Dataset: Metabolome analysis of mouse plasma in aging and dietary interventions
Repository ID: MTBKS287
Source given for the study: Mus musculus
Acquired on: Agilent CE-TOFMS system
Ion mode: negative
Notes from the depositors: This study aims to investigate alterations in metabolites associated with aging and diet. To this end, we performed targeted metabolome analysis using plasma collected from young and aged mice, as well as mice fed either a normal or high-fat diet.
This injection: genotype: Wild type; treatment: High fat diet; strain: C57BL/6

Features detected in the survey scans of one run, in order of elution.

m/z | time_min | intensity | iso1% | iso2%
120.172 | 6.50 | 7.3e3 | - | -
58.941 | 6.50 | 4.7e3 | - | -
121.470 | 6.52 | 1.8e3 | - | -
58.491 | 6.53 | 2.3e3 | - | -
61.463 | 6.53 | 1.8e3 | - | -
682.023 | 6.53 | 1.7e3 | - | -
124.036 | 6.54 | 2.6e3 | - | -
123.993 | 6.56 | 2.0e3 | - | -
60.912 | 6.57 | 2.6e3 | - | -
61.162 | 6.57 | 2.4e3 | - | -
60.726 | 6.58 | 3.2e3 | - | -
61.582 | 6.58 | 1.7e3 | - | -
118.970 | 6.59 | 1.7e3 | - | -
60.491 | 6.60 | 4.1e3 | - | -
60.618 | 6.60 | 3.4e3 | - | -
75.980 | 6.60 | 2.4e3 | - | -
121.226 | 6.60 | 2.1e3 | - | -
92.336 | 6.62 | 3.1e3 | - | -
121.360 | 6.62 | 2.0e3 | - | -
60.184 | 6.63 | 6.8e3 | - | -
60.582 | 6.65 | 3.5e3 | - | -
118.198 | 6.67 | 2.0e3 | - | -
61.947 | 6.67 | 1.4e3 | - | -
118.016 | 6.68 | 1.9e3 | - | -
121.933 | 6.68 | 1.4e3 | - | -
92.224 | 6.69 | 4.2e3 | - | -
60.735 | 6.69 | 3.1e3 | - | -
61.563 | 6.69 | 1.8e3 | - | -
92.727 | 6.71 | 1.3e3 | - | -
194.989 | 6.72 | 2.3e3 | - | -
106.021 | 6.72 | 1.7e3 | - | -
92.247 | 6.73 | 4.4e3 | - | -
60.772 | 6.73 | 2.9e3 | - | -
92.391 | 6.73 | 2.9e3 | - | -
123.989 | 6.74 | 1.8e3 | - | -
61.121 | 6.75 | 2.6e3 | - | -
121.675 | 6.76 | 1.5e3 | - | -
119.987 | 6.77 | 6.2e3 | - | -
72.994 | 6.77 | 1.4e3 | - | -
123.993 | 6.78 | 2.1e3 | - | -
120.331 | 6.79 | 5.0e3 | - | -
122.041 | 6.79 | 2.7e3 | - | -
60.885 | 6.79 | 2.6e3 | - | -
61.290 | 6.81 | 2.1e3 | - | -
120.893 | 6.82 | 2.7e3 | - | -
60.917 | 6.82 | 2.5e3 | - | -
106.025 | 6.83 | 2.0e3 | - | -
61.824 | 6.83 | 1.4e3 | - | -
134.044 | 6.85 | 2.7e3 | - | -
121.175 | 6.86 | 2.5e3 | - | -
106.021 | 6.87 | 2.1e3 | - | -
118.368 | 6.87 | 1.8e3 | - | -
121.457 | 6.87 | 1.8e3 | - | -
62.031 | 6.88 | 2.6e3 | - | -
120.280 | 6.89 | 5.5e3 | - | -
61.089 | 6.89 | 3.1e3 | - | -
60.853 | 6.89 | 2.7e3 | - | -
61.641 | 6.89 | 1.6e3 | - | -
60.437 | 6.91 | 4.5e3 | - | -
92.369 | 6.91 | 2.9e3 | - | -
152.059 | 6.91 | 2.1e3 | - | -
92.190 | 6.92 | 5.6e3 | - | -
61.272 | 6.92 | 2.1e3 | - | -
60.166 | 6.93 | 6.9e3 | - | -
61.212 | 6.93 | 2.3e3 | - | -
118.856 | 6.93 | 1.6e3 | - | -
119.988 | 6.94 | 6.4e3 | - | -
682.022 | 6.94 | 1.6e3 | - | -
180.087 | 6.95 | 1.5e3 | - | -
61.486 | 6.97 | 1.7e3 | - | -
119.936 | 6.98 | 7.1e3 | - | -
58.638 | 7.02 | 3.7e3 | - | -
121.444 | 7.02 | 1.8e3 | - | -
94.996 | 7.02 | 1.3e3 | - | -
92.559 | 7.03 | 1.9e3 | - | -
65.997 | 7.03 | 1.7e3 | - | -
61.856 | 7.03 | 1.3e3 | - | -
120.574 | 7.04 | 3.7e3 | - | -
121.714 | 7.04 | 1.5e3 | - | -
61.381 | 7.05 | 1.9e3 | - | -
118.406 | 7.05 | 1.9e3 | - | -
61.591 | 7.05 | 1.7e3 | - | -
58.941 | 7.07 | 4.6e3 | - | -
58.517 | 7.07 | 2.5e3 | - | -
152.063 | 7.07 | 2.3e3 | - | -
60.663 | 7.08 | 3.3e3 | - | -
92.426 | 7.08 | 2.6e3 | - | -
106.025 | 7.08 | 2.2e3 | - | -
58.527 | 7.09 | 2.8e3 | - | -
682.029 | 7.09 | 1.6e3 | - | -
120.408 | 7.11 | 4.4e3 | - | -
144.996 | 7.11 | 2.1e3 | - | -
61.810 | 7.11 | 1.5e3 | - | -
92.363 | 7.12 | 3.1e3 | - | -
194.988 | 7.12 | 2.3e3 | - | -
61.719 | 7.12 | 1.5e3 | - | -
120.932 | 7.13 | 2.5e3 | - | -
61.281 | 7.14 | 2.1e3 | - | -
92.291 | 7.16 | 3.6e3 | - | -
121.239 | 7.16 | 2.4e3 | - | -
77.022 | 7.16 | 2.0e3 | - | -
121.810 | 7.16 | 1.4e3 | - | -
120.172 | 7.17 | 7.3e3 | - | -
120.542 | 7.17 | 3.9e3 | - | -
60.808 | 7.17 | 2.9e3 | - | -
62.031 | 7.17 | 2.6e3 | - | -
61.190 | 7.17 | 2.3e3 | - | -
121.264 | 7.17 | 2.2e3 | - | -
121.508 | 7.17 | 1.8e3 | - | -
92.257 | 7.18 | 3.9e3 | - | -
61.208 | 7.18 | 2.3e3 | - | -
61.381 | 7.18 | 1.9e3 | - | -
59.918 | 7.19 | 7.9e3 | - | -
60.600 | 7.21 | 3.6e3 | - | -
60.166 | 7.22 | 6.7e3 | - | -
61.737 | 7.22 | 1.4e3 | - | -
58.686 | 7.23 | 4.1e3 | - | -
118.603 | 7.23 | 1.6e3 | - | -
89.024 | 7.24 | 1.4e3 | - | -
58.585 | 7.25 | 3.2e3 | - | -
61.363 | 7.25 | 2.0e3 | - | -
120.485 | 7.26 | 4.4e3 | - | -
194.983 | 7.26 | 2.6e3 | - | -
118.160 | 7.26 | 2.1e3 | - | -
61.709 | 7.26 | 1.6e3 | - | -
120.280 | 7.27 | 5.5e3 | - | -
194.988 | 7.27 | 2.3e3 | - | -
121.393 | 7.27 | 1.9e3 | - | -
61.121 | 7.30 | 2.9e3 | - | -
60.184 | 7.31 | 6.7e3 | - | -
120.363 | 7.31 | 4.6e3 | - | -
121.579 | 7.31 | 1.6e3 | - | -
60.206 | 7.32 | 6.3e3 | - | -
120.319 | 7.33 | 5.1e3 | - | -
118.034 | 7.33 | 1.8e3 | - | -
60.319 | 7.34 | 5.1e3 | - | -
152.064 | 7.35 | 2.1e3 | - | -
121.226 | 7.36 | 2.1e3 | - | -
121.650 | 7.36 | 1.7e3 | - | -
120.453 | 7.37 | 4.1e3 | - | -
118.198 | 7.37 | 1.8e3 | - | -
118.172 | 7.38 | 1.9e3 | - | -
118.685 | 7.38 | 1.6e3 | - | -
60.794 | 7.40 | 2.9e3 | - | -
61.856 | 7.40 | 1.4e3 | - | -
655.994 | 7.41 | 1.6e3 | - | -
92.660 | 7.41 | 1.4e3 | - | -
73.030 | 7.42 | 1.4e3 | - | -
61.235 | 7.45 | 2.2e3 | - | -
61.472 | 7.45 | 1.9e3 | - | -
121.349 | 7.45 | 1.9e3 | - | -
58.851 | 7.46 | 4.0e3 | - | -
120.561 | 7.46 | 3.8e3 | - | -
194.988 | 7.46 | 1.9e3 | - | -
61.605 | 7.46 | 1.7e3 | - | -
58.527 | 7.47 | 3.1e3 | - | -
129.004 | 7.47 | 1.4e3 | - | -
61.778 | 7.47 | 1.4e3 | - | -
106.025 | 7.48 | 1.9e3 | - | -
92.559 | 7.48 | 1.8e3 | - | -
60.148 | 7.50 | 7.2e3 | - | -
92.162 | 7.50 | 5.9e3 | - | -
60.595 | 7.50 | 3.6e3 | - | -
60.373 | 7.53 | 4.8e3 | - | -
94.016 | 7.54 | 4.9e3 | - | -
58.941 | 7.54 | 4.6e3 | - | -
120.843 | 7.54 | 2.6e3 | - | -
120.510 | 7.55 | 4.1e3 | - | -
194.983 | 7.55 | 1.9e3 | - | -
92.224 | 7.56 | 4.3e3 | - | -
58.873 | 7.57 | 4.2e3 | - | -
119.847 | 7.58 | 8.1e3 | - | -
58.749 | 7.58 | 4.7e3 | - | -
61.436 | 7.58 | 1.7e3 | - | -
60.527 | 7.60 | 4.0e3 | - | -
128.999 | 7.60 | 2.0e3 | - | -
92.570 | 7.60 | 1.8e3 | - | -
61.522 | 7.60 | 1.8e3 | - | -
121.470 | 7.61 | 1.7e3 | - | -
92.710 | 7.61 | 1.4e3 | - | -
60.917 | 7.63 | 2.7e3 | - | -
118.692 | 7.63 | 1.6e3 | - | -
118.818 | 7.63 | 1.6e3 | - | -
60.184 | 7.64 | 6.9e3 | - | -
60.808 | 7.65 | 3.1e3 | - | -
194.988 | 7.65 | 1.7e3 | - | -
72.995 | 7.65 | 1.6e3 | - | -
120.984 | 7.66 | 2.4e3 | - | -
92.162 | 7.67 | 5.9e3 | - | -
58.918 | 7.67 | 4.1e3 | - | -
75.980 | 7.67 | 2.6e3 | - | -
118.147 | 7.67 | 1.9e3 | - | -
118.927 | 7.68 | 1.8e3 | - | -
60.681 | 7.70 | 3.2e3 | - | -
60.922 | 7.70 | 2.6e3 | - | -
62.028 | 7.70 | 2.2e3 | - | -
124.036 | 7.70 | 2.2e3 | - | -
121.246 | 7.70 | 2.2e3 | - | -
61.331 | 7.70 | 2.0e3 | - | -
61.468 | 7.70 | 1.8e3 | - | -
58.820 | 7.72 | 4.2e3 | - | -
120.664 | 7.72 | 2.9e3 | - | -
92.503 | 7.72 | 2.1e3 | - | -
92.313 | 7.73 | 3.4e3 | - | -
194.984 | 7.73 | 1.8e3 | - | -
124.040 | 7.74 | 2.5e3 | - | -
69.968 | 7.74 | 1.4e3 | - | -
121.176 | 7.76 | 2.3e3 | - | -
61.299 | 7.76 | 2.0e3 | - | -
61.783 | 7.76 | 1.4e3 | - | -
152.060 | 7.76 | 1.4e3 | - | -
121.406 | 7.77 | 1.8e3 | - | -
120.842 | 7.79 | 2.6e3 | - | -
61.345 | 7.79 | 2.0e3 | - | -
61.591 | 7.80 | 1.7e3 | - | -
124.036 | 7.81 | 2.5e3 | - | -
77.023 | 7.82 | 1.4e3 | - | -
119.796 | 7.83 | 8.2e3 | - | -
92.291 | 7.83 | 3.4e3 | - | -
121.214 | 7.83 | 2.2e3 | - | -
121.432 | 7.83 | 1.9e3 | - | -
60.306 | 7.84 | 5.4e3 | - | -
69.965 | 7.84 | 1.9e3 | - | -
120.600 | 7.85 | 3.4e3 | - | -
655.990 | 7.87 | 1.6e3 | - | -
61.991 | 7.89 | 4.5e3 | - | -
118.665 | 7.89 | 1.8e3 | - | -
106.021 | 7.89 | 1.8e3 | - | -
61.994 | 7.90 | 4.4e3 | - | -
92.341 | 7.90 | 3.3e3 | - | -
117.978 | 7.90 | 1.6e3 | - | -
61.957 | 7.90 | 1.4e3 | - | -
60.184 | 7.91 | 6.5e3 | - | -
58.767 | 7.91 | 4.3e3 | - | -
61.190 | 7.91 | 2.4e3 | - | -
91.038 | 7.91 | 2.0e3 | - | -
77.022 | 7.91 | 1.6e3 | - | -
73.032 | 7.92 | 1.4e3 | - | -
60.718 | 7.93 | 3.2e3 | - | -
128.999 | 7.93 | 2.3e3 | - | -
122.041 | 7.93 | 2.3e3 | - | -
124.040 | 7.93 | 2.2e3 | - | -
118.009 | 7.93 | 1.5e3 | - | -
60.500 | 7.94 | 4.0e3 | - | -
60.988 | 7.95 | 5.7e3 | - | -
120.696 | 7.95 | 3.2e3 | - | -
61.554 | 7.96 | 1.6e3 | - | -
61.691 | 7.96 | 1.5e3 | - | -
92.313 | 7.97 | 3.4e3 | - | -
118.432 | 7.97 | 1.9e3 | - | -
118.933 | 7.97 | 1.7e3 | - | -
60.672 | 7.99 | 3.2e3 | - | -
60.184 | 8.00 | 6.6e3 | - | -
120.945 | 8.01 | 2.3e3 | - | -
61.445 | 8.02 | 1.8e3 | - | -
118.812 | 8.02 | 1.6e3 | - | -
94.018 | 8.03 | 4.4e3 | - | -
92.660 | 8.03 | 1.6e3 | - | -
118.869 | 8.03 | 1.6e3 | - | -
61.991 | 8.05 | 4.8e3 | - | -
60.527 | 8.05 | 4.0e3 | - | -
59.954 | 8.10 | 7.6e3 | - | -
61.595 | 8.10 | 1.7e3 | - | -
61.408 | 8.11 | 1.8e3 | - | -
118.933 | 8.12 | 1.8e3 | - | -
92.162 | 8.13 | 6.0e3 | - | -
92.291 | 8.13 | 3.6e3 | - | -
72.996 | 8.13 | 1.5e3 | - | -
60.184 | 8.14 | 6.7e3 | - | -
120.836 | 8.14 | 2.7e3 | - | -
134.047 | 8.14 | 2.1e3 | - | -
60.211 | 8.15 | 6.3e3 | - | -
60.681 | 8.15 | 3.2e3 | - | -
61.376 | 8.15 | 2.0e3 | - | -
121.227 | 8.16 | 2.2e3 | - | -
61.090 | 8.17 | 2.9e3 | - | -
61.892 | 8.21 | 1.4e3 | - | -
65.999 | 8.21 | 1.3e3 | - | -
121.227 | 8.22 | 2.2e3 | - | -
134.043 | 8.22 | 2.1e3 | - | -
73.029 | 8.22 | 1.5e3 | - | -
60.992 | 8.23 | 5.9e3 | - | -
124.036 | 8.23 | 2.4e3 | - | -
61.345 | 8.23 | 2.1e3 | - | -
61.828 | 8.23 | 1.5e3 | - | -
118.539 | 8.24 | 1.8e3 | - | -
121.784 | 8.25 | 1.4e3 | - | -
61.135 | 8.26 | 2.5e3 | - | -
92.559 | 8.26 | 1.9e3 | - | -
118.837 | 8.28 | 1.6e3 | - | -
92.665 | 8.28 | 1.4e3 | - | -
60.917 | 8.29 | 2.5e3 | - | -
121.509 | 8.30 | 1.7e3 | - | -
120.172 | 8.31 | 7.0e3 | - | -
58.686 | 8.31 | 4.3e3 | - | -
58.811 | 8.31 | 4.1e3 | - | -
60.559 | 8.31 | 3.7e3 | - | -
60.844 | 8.31 | 2.8e3 | - | -
118.438 | 8.31 | 1.8e3 | - | -
60.166 | 8.32 | 6.9e3 | - | -
60.763 | 8.32 | 3.0e3 | - | -
121.586 | 8.32 | 1.6e3 | - | -
61.737 | 8.32 | 1.6e3 | - | -
120.728 | 8.33 | 2.8e3 | - | -
60.826 | 8.33 | 2.7e3 | - | -
122.041 | 8.33 | 2.5e3 | - | -
61.390 | 8.33 | 2.0e3 | - | -
118.268 | 8.33 | 1.9e3 | - | -
120.823 | 8.34 | 2.7e3 | - | -
61.527 | 8.36 | 1.7e3 | - | -
91.040 | 8.36 | 1.4e3 | - | -
60.509 | 8.38 | 4.0e3 | - | -
58.669 | 8.39 | 4.2e3 | - | -
60.401 | 8.40 | 4.8e3 | - | -
118.653 | 8.40 | 1.6e3 | - | -
118.173 | 8.41 | 1.8e3 | - | -
92.190 | 8.42 | 5.0e3 | - | -
72.995 | 8.42 | 1.7e3 | - | -
77.997 | 8.43 | 4.3e3 | - | -
60.790 | 8.43 | 2.9e3 | - | -
120.274 | 8.44 | 5.0e3 | - | -
118.122 | 8.44 | 1.8e3 | - | -
134.043 | 8.45 | 2.2e3 | - | -
118.388 | 8.45 | 1.8e3 | - | -
118.495 | 8.45 | 1.7e3 | - | -
119.936 | 8.46 | 6.5e3 | - | -
106.024 | 8.46 | 1.9e3 | - | -
60.903 | 8.48 | 2.6e3 | - | -
120.172 | 8.49 | 6.8e3 | - | -
120.766 | 8.49 | 2.8e3 | - | -
119.988 | 8.50 | 5.6e3 | - | -
120.984 | 8.50 | 2.2e3 | - | -
62.024 | 8.50 | 2.2e3 | - | -
61.591 | 8.50 | 1.7e3 | - | -
118.355 | 8.51 | 1.8e3 | - | -
118.933 | 8.51 | 1.8e3 | - | -
73.031 | 8.51 | 1.5e3 | - | -
80.976 | 8.52 | 2.9e3 | - | -
121.201 | 8.52 | 2.2e3 | - | -
62.103 | 8.54 | 1.3e3 | - | -
60.708 | 8.55 | 3.0e3 | - | -
120.868 | 8.56 | 2.5e3 | - | -
128.999 | 8.56 | 2.4e3 | - | -
61.381 | 8.56 | 1.9e3 | - | -
121.765 | 8.56 | 1.4e3 | - | -
58.798 | 8.58 | 4.3e3 | - | -
120.434 | 8.58 | 4.1e3 | - | -
118.736 | 8.58 | 1.7e3 | - | -
60.872 | 8.59 | 2.6e3 | - | -
121.175 | 8.60 | 2.2e3 | - | -
61.135 | 8.61 | 2.6e3 | - | -
121.143 | 8.61 | 2.5e3 | - | -
73.028 | 8.62 | 1.5e3 | - | -
121.707 | 8.62 | 1.4e3 | - | -
118.628 | 8.63 | 1.6e3 | - | -
61.646 | 8.63 | 1.5e3 | - | -
58.873 | 8.64 | 4.2e3 | - | -
60.899 | 8.64 | 2.7e3 | - | -
77.022 | 8.64 | 1.4e3 | - | -
118.666 | 8.66 | 1.6e3 | - | -
91.038 | 8.68 | 2.4e3 | - | -
73.031 | 8.68 | 1.6e3 | - | -
91.041 | 8.69 | 1.4e3 | - | -
92.190 | 8.70 | 4.8e3 | - | -
128.999 | 8.70 | 2.2e3 | - | -
60.459 | 8.72 | 4.4e3 | - | -
120.843 | 8.72 | 2.6e3 | - | -
106.021 | 8.73 | 1.9e3 | - | -
69.966 | 8.74 | 4.0e3 | - | -
82.973 | 8.74 | 1.6e3 | - | -
61.709 | 8.75 | 1.5e3 | - | -
65.998 | 8.75 | 1.4e3 | - | -
120.172 | 8.76 | 7.2e3 | - | -
92.291 | 8.76 | 3.5e3 | - | -
92.313 | 8.76 | 3.3e3 | - | -
123.989 | 8.76 | 2.9e3 | - | -
59.954 | 8.78 | 7.6e3 | - | -
60.374 | 8.78 | 5.0e3 | - | -
58.971 | 8.78 | 4.5e3 | - | -
61.263 | 8.78 | 2.2e3 | - | -
60.409 | 8.79 | 4.8e3 | - | -
120.472 | 8.79 | 4.0e3 | - | -
60.582 | 8.79 | 3.8e3 | - | -
61.089 | 8.79 | 3.1e3 | - | -
118.419 | 8.79 | 2.0e3 | - | -
61.445 | 8.79 | 1.9e3 | - | -
121.541 | 8.79 | 1.7e3 | - | -
61.920 | 8.79 | 1.4e3 | - | -
60.166 | 8.80 | 7.1e3 | - | -
120.236 | 8.80 | 5.6e3 | - | -
61.108 | 8.80 | 2.7e3 | - | -
60.890 | 8.80 | 2.6e3 | - | -
118.754 | 8.80 | 1.8e3 | - | -
117.984 | 8.80 | 1.6e3 | - | -
120.759 | 8.81 | 2.8e3 | - | -
121.355 | 8.81 | 1.9e3 | - | -
94.990 | 8.82 | 3.6e3 | - | -
152.063 | 8.83 | 1.8e3 | - | -
60.509 | 8.84 | 4.0e3 | - | -
92.503 | 8.85 | 2.1e3 | - | -
